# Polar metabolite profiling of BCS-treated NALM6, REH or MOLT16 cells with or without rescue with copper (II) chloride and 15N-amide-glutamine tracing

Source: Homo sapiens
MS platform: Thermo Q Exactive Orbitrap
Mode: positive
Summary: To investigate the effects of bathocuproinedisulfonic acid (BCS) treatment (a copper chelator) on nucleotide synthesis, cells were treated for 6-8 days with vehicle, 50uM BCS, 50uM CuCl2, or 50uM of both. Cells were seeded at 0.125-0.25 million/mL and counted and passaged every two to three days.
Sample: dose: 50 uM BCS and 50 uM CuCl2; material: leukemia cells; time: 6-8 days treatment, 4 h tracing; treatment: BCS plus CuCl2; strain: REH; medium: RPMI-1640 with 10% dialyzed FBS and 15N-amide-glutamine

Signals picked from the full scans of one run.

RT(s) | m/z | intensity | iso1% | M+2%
515 | 182.045 | 2.2e5 | - | -
515 | 375.090 | 2.2e5 | - | -
515 | 392.117 | 2.2e5 | - | -
515 | 292.065 | 2.1e5 | - | -
515 | 143.057 | 2.1e5 | - | -
515 | 260.087 | 2.0e5 | - | -
515 | 276.195 | 1.9e5 | - | -
515 | 284.294 | 1.9e5 | - | -
515 | 338.340 | 1.9e5 | - | -
515 | 746.603 | 1.7e5 | - | -
515 | 419.005 | 1.7e5 | - | -
515 | 300.069 | 1.7e5 | - | -
515 | 351.102 | 1.6e5 | - | -
515 | 128.071 | 1.6e5 | - | -
515 | 430.108 | 1.4e5 | - | -
517 | 88.076 | 7.5e5 | - | -
517 | 721.502 | 4.4e5 | - | -
517 | 173.202 | 3.7e5 | - | -
517 | 239.148 | 2.8e5 | - | -
517 | 128.144 | 2.5e5 | - | -
517 | 139.123 | 2.4e5 | - | -
517 | 204.064 | 2.4e5 | - | -
517 | 760.578 | 2.4e5 | - | -
517 | 444.378 | 2.3e5 | - | -
517 | 146.165 | 1.9e5 | - | -
517 | 405.112 | 1.8e5 | - | -
517 | 130.159 | 1.7e5 | - | -
517 | 198.186 | 1.3e5 | - | -
519 | 311.107 | 3.0e5 | - | -
519 | 410.072 | 2.2e5 | - | -
519 | 170.045 | 1.9e5 | - | -
519 | 174.998 | 1.4e5 | - | -
521 | 412.116 | 6.7e5 | - | -
521 | 132.060 | 6.6e5 | - | -
521 | 197.056 | 6.3e5 | - | -
521 | 132.105 | 3.3e5 | - | -
521 | 310.123 | 3.0e5 | - | -
521 | 332.145 | 2.6e5 | - | -
521 | 123.989 | 2.5e5 | - | -
521 | 132.024 | 2.4e5 | - | -
